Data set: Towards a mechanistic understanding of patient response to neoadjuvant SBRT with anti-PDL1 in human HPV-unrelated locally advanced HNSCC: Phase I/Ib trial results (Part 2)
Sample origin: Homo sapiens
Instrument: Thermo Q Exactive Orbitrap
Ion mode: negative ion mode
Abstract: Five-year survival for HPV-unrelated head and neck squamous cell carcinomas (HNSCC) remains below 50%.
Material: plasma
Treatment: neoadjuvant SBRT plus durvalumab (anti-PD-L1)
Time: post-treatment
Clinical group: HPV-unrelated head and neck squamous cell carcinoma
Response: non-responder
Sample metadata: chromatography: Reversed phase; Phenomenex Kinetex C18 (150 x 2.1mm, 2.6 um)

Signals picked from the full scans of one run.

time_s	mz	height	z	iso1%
109	299.099	2.0e6	1	8
109	369.174	7.5e5	1	20
109	275.054	5.8e5	-	-
109	167.085	4.9e5	-	-
109	240.077	4.4e5	-	-
109	134.893	4.2e5	-	-
109	481.172	4.0e5	1	28
109	309.074	3.4e5	1	18
109	271.065	2.5e5	-	-
109	277.051	2.3e5	-	-
109	221.067	2.2e5	-	-
110	448.307	2.9e5	1	25
110	244.908	2.1e5	-	-
110	246.905	2.1e5	-	-
110	228.160	1.0e6	1	11
110	116.927	9.3e5	-	-
110	146.024	2.4e5	-	-
110	227.128	2.2e5	1	12
111	437.152	1.0e6	1	20
111	173.117	1.0e6	1	10
111	439.167	8.0e5	1	20
111	485.173	2.9e5	1	22
111	464.162	2.7e5	-	-
111	187.133	1.8e5	-	-
112	568.362	6.7e5	1	30
112	540.331	5.0e5	1	26
112	582.378	4.1e5	1	33
112	554.346	3.3e5	1	30
112	144.044	6.3e5	1	8
112	241.144	3.3e5	1	13
113	229.144	5.7e5	1	13
113	242.176	4.2e6	1	14
114	209.118	2.4e5	-	-
114	221.121	1.8e6	1	8
114	261.015	1.3e6	1	9
114	207.105	4.7e5	1	7
115	277.184	7.1e5	1	15
115	382.068	9.0e6	1	18
115	229.996	2.3e6	1	8
115	187.133	2.6e5	1	11
116	265.148	4.8e6	1	12
116	297.153	8.4e5	1	16
116	619.289	2.8e5	1	30
116	291.200	2.9e5	1	15
117	398.063	1.8e6	1	18
117	243.160	1.2e6	1	13
117	311.169	1.3e6	1	18
118	267.124	3.5e5	-	-
118	309.174	2.2e5	-	-
118	325.184	1.6e6	1	21
118	293.179	3.2e5	-	-
119	540.331	1.1e6	1	27
119	554.346	1.1e6	1	30
119	339.200	6.3e5	1	21
119	165.091	3.6e5	1	10
121	423.173	1.1e6	1	20
121	469.178	8.1e5	1	20
121	293.176	3.3e5	1	19
121	483.193	3.1e5	1	23
124	143.106	9.4e5	1	8
126	193.122	2.2e5	-	-
128	157.122	1.0e6	-	-
129	100.998	7.8e5	-	-
131	124.014	1.6e6	-	-
131	99.018	9.9e5	1	3
131	118.003	7.6e5	-	-
131	97.003	4.9e5	-	-
131	94.003	4.3e5	-	-
131	123.030	4.3e5	-	-
131	135.030	3.8e5	-	-
131	163.025	3.6e5	1	6
131	138.030	2.7e5	-	-
131	136.014	2.6e5	-	-
131	121.014	2.4e5	-	-
131	110.035	2.3e5	-	-
131	150.030	2.0e5	-	-
131	151.025	1.9e5	-	-
132	142.015	6.3e5	1	7
132	161.046	6.0e5	1	8
132	144.019	5.4e5	1	7
132	168.030	4.8e5	1	7
132	149.046	3.5e5	-	-
132	146.046	3.4e5	-	-
132	128.011	2.7e5	-	-
132	158.035	2.6e5	-	-
132	166.015	2.5e5	-	-
132	183.030	1.9e5	-	-
133	171.138	3.7e5	-	-
133	80.000	4.4e5	-	-
133	102.008	4.4e5	-	-
133	69.008	4.2e5	-	-
133	103.016	4.2e5	-	-
133	107.024	3.5e5	-	-
133	65.997	3.2e5	-	-
133	109.003	2.0e5	-	-
134	147.030	2.3e6	1	5
134	66.008	5.9e5	-	-
134	177.127	3.2e5	-	-
134	82.016	2.0e5	-	-
134	173.046	4.2e5	-	-
134	198.041	3.2e5	-	-
134	184.025	2.6e5	-	-
134	200.057	2.6e5	-	-
134	213.052	2.4e5	-	-
134	160.025	2.1e5	-	-
134	146.022	1.8e5	-	-
134	180.031	1.8e5	-	-
136	90.008	2.9e6	1	4
136	120.019	2.0e6	-	-
136	116.024	1.2e6	-	-
136	117.019	1.2e6	1	6
136	170.046	1.0e6	-	-
136	159.030	9.0e5	-	-
136	156.030	8.1e5	-	-
136	133.014	6.3e5	1	5
136	130.027	4.7e5	-	-
136	89.013	4.6e5	-	-
136	186.041	4.6e5	1	8
136	98.011	4.1e5	-	-
136	172.025	3.8e5	1	8
136	95.024	3.7e5	-	-
136	121.027	3.2e5	-	-
136	188.057	3.2e5	-	-
136	197.057	3.1e5	-	-
136	144.030	3.1e5	-	-
136	209.057	2.6e5	-	-
136	106.003	2.2e5	-	-
136	169.038	2.1e5	-	-
136	132.030	2.1e5	-	-
136	158.010	1.9e5	-	-
136	119.035	2.6e5	-	-
136	157.014	2.2e5	-	-
137	174.041	6.6e5	-	-
137	190.036	1.9e5	-	-
139	141.019	1.4e6	1	6
139	143.035	1.1e6	-	-
139	145.014	9.2e5	-	-
139	134.035	9.1e5	-	-
139	132.019	6.0e5	-	-
139	182.046	5.9e5	-	-
139	158.046	5.8e5	-	-
139	171.030	3.1e5	1	7
139	132.038	2.6e5	-	-
139	195.042	2.6e5	-	-
139	133.998	2.0e5	-	-
139	155.035	6.7e5	1	7
139	144.043	4.1e5	-	-
139	146.035	3.8e5	-	-
139	167.035	2.3e5	-	-
139	140.024	2.0e5	-	-
141	93.008	1.5e6	-	-
141	108.019	1.4e6	-	-
141	122.035	1.4e6	-	-
141	104.024	6.4e5	-	-
141	107.011	4.1e5	-	-
141	183.041	2.6e5	-	-
143	297.047	2.6e5	-	-
143	199.169	1.3e6	1	12
144	103.016	3.6e5	-	-
145	376.297	1.9e5	-	-
146	225.185	3.3e5	-	-
150	103.016	2.9e5	-	-
150	213.185	2.2e5	-	-
152	277.217	1.3e7	1	19
152	607.512	2.5e5	1	40
153	327.233	3.7e5	-	-
158	389.309	2.1e6	1	24
158	375.293	6.0e5	-	-
159	303.233	1.1e6	1	21
159	227.201	3.6e6	1	15
160	329.248	2.5e5	-	-
161	253.217	4.8e6	1	18
165	279.232	4.0e7	1	20
165	559.473	1.7e6	1	39
165	609.528	4.7e5	1	46
167	241.217	1.9e5	1	17
168	103.016	2.6e5	-	-
170	305.248	1.9e5	1	22
170	241.217	6.6e5	1	15
173	267.233	4.1e5	1	17
175	103.016	2.8e5	-	-
175	331.264	2.9e5	1	23
183	103.016	3.8e5	-	-
183	255.232	3.8e7	1	17
183	511.472	1.4e6	1	32
183	585.528	3.6e5	1	39
183	351.220	2.1e5	-	-
183	301.238	2.0e5	-	-
185	611.543	2.9e5	1	47
185	327.254	2.5e5	1	18
185	317.225	2.2e5	1	21
186	281.248	3.5e7	1	20
186	563.504	1.5e6	1	41
189	307.264	4.2e5	1	21
191	98.011	3.3e5	-	-
193	390.312	3.1e5	-	-
194	269.248	2.9e5	1	16
200	269.248	5.8e5	1	17
200	103.016	3.1e5	-	-
203	168.030	4.3e5	-	-
